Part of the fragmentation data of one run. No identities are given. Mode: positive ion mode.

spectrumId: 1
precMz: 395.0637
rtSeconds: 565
x: [393.2044, 378.3395, 377.3238, 369.2193, 338.1069, 337.1064, 336.9890, 262.8415, 228.1987, 222.9797, 216.0632, 195.1127, 145.0251, 90.9725]
i: [6, 5, 12, 7, 31, 100, 5, 7, 8, 6, 6, 9, 7, 7]

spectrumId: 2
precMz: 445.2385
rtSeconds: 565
x: [445.2337, 443.3404, 443.2581, 389.1762, 383.0579, 371.1423, 337.1020, 334.0964, 333.1040, 315.0937, 259.0254, 258.8134, 202.9721, 151.1046]
i: [100, 18, 10, 20, 19, 20, 19, 13, 10, 19, 29, 14, 21, 24]

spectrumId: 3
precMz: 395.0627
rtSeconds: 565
x: [377.3208, 371.1534, 369.1938, 349.1822, 339.1053, 338.1041, 337.6556, 337.1028, 337.0374, 315.1440, 198.1339, 184.8776, 149.0655, 133.0561]
i: [6, 5, 3, 16, 6, 49, 4, 100, 12, 3, 7, 7, 7, 13]

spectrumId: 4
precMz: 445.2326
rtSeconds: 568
x: [443.3458, 443.2831, 390.2226, 389.1625, 317.0239, 315.0813, 315.0431, 287.1064, 259.0367, 231.0882, 217.0536, 177.0209, 176.1419, 147.1098]
i: [72, 100, 22, 54, 45, 77, 43, 53, 81, 31, 39, 70, 60, 48]

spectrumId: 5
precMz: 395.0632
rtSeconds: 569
x: [339.1164, 339.0440, 338.0947, 338.0213, 337.1047, 336.9337, 335.1393, 257.1137, 227.9589, 195.1216, 190.8966, 176.9737]
i: [6, 8, 32, 11, 100, 5, 9, 11, 8, 16, 8, 10]

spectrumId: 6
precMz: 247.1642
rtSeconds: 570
x: [247.1653, 189.1127, 137.1164, 125.0874, 124.0812]
i: [38, 14, 18, 5, 100]

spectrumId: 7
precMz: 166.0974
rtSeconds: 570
x: [166.0958, 124.0811]
i: [100, 5]

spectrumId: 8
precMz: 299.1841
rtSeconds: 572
x: [299.1838, 281.0333, 280.2378, 263.2074, 229.1158, 184.8928]
i: [100, 8, 16, 27, 25, 16]

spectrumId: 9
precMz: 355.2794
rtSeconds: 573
x: [355.2755, 353.2614, 319.0587, 301.2035, 277.8358, 223.1922, 222.0631]
i: [100, 11, 12, 14, 8, 9, 19]

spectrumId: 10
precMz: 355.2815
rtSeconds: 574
x: [355.2827, 353.2818, 321.1944, 315.0391, 296.1216, 289.0999, 260.0908, 196.8707, 129.9838]
i: [100, 15, 14, 13, 21, 14, 4, 17, 21]

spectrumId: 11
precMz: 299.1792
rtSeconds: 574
x: [299.1769, 253.1562, 234.2222, 213.0686, 109.0966]
i: [100, 9, 7, 4, 15]

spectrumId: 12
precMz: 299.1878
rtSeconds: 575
x: [283.1814, 253.2222, 242.8434, 213.0739, 183.1345]
i: [43, 40, 100, 94, 91]

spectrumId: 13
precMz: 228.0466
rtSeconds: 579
x: [228.0432, 172.1094, 158.9636, 130.9711, 109.0656, 90.9722]
i: [100, 5, 11, 7, 6, 9]

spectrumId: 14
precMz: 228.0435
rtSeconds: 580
x: [211.1663, 211.1227, 209.1822, 163.9684]
i: [85, 43, 100, 70]

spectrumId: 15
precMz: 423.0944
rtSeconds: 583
x: [421.2499, 367.1881, 367.0951, 365.1387, 365.0571, 338.1377, 337.1092, 337.0778, 293.1345, 281.1807, 217.0738, 180.9925, 163.0727, 153.0003]
i: [28, 31, 19, 100, 37, 20, 28, 29, 23, 21, 23, 57, 21, 21]

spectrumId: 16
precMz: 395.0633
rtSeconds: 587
x: [379.2985, 367.1989, 350.1031, 338.1173, 338.0957, 337.9649, 337.1088, 337.0466, 321.3306, 319.3115, 311.1180, 267.1999, 218.0835, 195.1331]
i: [7, 13, 9, 13, 7, 6, 100, 11, 7, 10, 13, 11, 7, 8]

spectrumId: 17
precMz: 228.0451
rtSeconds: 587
x: [228.0844, 228.0461, 227.9832, 227.9433, 227.1635, 226.9501]
i: [21, 100, 9, 8, 23, 14]

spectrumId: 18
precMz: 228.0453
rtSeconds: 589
x: [228.0435, 199.1267, 193.1617, 192.0297, 181.9785, 158.9646, 146.9567, 90.9811]
i: [100, 11, 8, 11, 7, 9, 9, 8]

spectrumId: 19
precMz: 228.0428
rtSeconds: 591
x: [228.0465, 199.9940, 199.0548, 189.1212, 158.9647, 129.9865, 113.0283, 105.0305]
i: [100, 8, 8, 5, 9, 7, 9, 5]

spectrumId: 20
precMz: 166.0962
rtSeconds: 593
x: [125.0941, 80.9496]
i: [84, 100]

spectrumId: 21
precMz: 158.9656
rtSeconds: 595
x: [158.9665, 135.9842, 91.9819, 90.9781, 90.9533]
i: [12, 9, 9, 100, 7]

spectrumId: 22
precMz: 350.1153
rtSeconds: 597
x: [338.8287, 327.1014, 311.0884, 311.0351, 310.0950, 310.0752, 309.0892, 309.0445, 308.9936, 270.0559, 269.0633, 268.0629, 227.0197, 216.0104]
i: [5, 8, 15, 6, 10, 8, 100, 6, 7, 27, 12, 77, 10, 5]

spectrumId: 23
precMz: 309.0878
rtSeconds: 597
x: [282.9251, 276.8788, 270.0096, 268.0531, 264.8700, 262.8783, 260.8732, 259.8885, 258.8542, 251.0388, 228.0196, 226.9583, 212.0023, 90.9770]
i: [68, 69, 45, 100, 37, 42, 35, 37, 34, 34, 38, 37, 37, 52]

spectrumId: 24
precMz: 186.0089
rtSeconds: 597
x: [186.0080, 181.9748, 179.9824, 163.9672, 161.9703, 145.9547, 143.9595, 140.9965, 139.9921, 134.9637, 133.9754, 132.9654, 116.9647, 114.9582]
i: [11, 50, 83, 49, 100, 15, 22, 23, 17, 13, 11, 40, 18, 22]

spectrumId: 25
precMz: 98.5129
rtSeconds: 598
x: [96.0135, 90.9490, 88.9496, 87.0072, 77.9990]
i: [69, 36, 46, 100, 57]

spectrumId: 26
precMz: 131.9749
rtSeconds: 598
x: [131.9752, 127.9570, 123.9242, 122.9296, 121.9662, 118.9579, 116.9741, 113.9270, 112.9469, 95.9666, 88.0064, 85.9365]
i: [33, 8, 5, 8, 100, 12, 15, 9, 7, 5, 12, 9]

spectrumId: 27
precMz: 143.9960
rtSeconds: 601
x: [133.9737, 133.9582, 132.9646, 132.9433, 131.9534, 122.0241, 121.9654, 120.9736, 115.9959, 115.9689, 114.9434, 104.0116, 103.9513, 75.9121]
i: [26, 20, 62, 28, 14, 52, 100, 19, 17, 10, 13, 18, 20, 10]

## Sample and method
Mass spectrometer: maXis
Sample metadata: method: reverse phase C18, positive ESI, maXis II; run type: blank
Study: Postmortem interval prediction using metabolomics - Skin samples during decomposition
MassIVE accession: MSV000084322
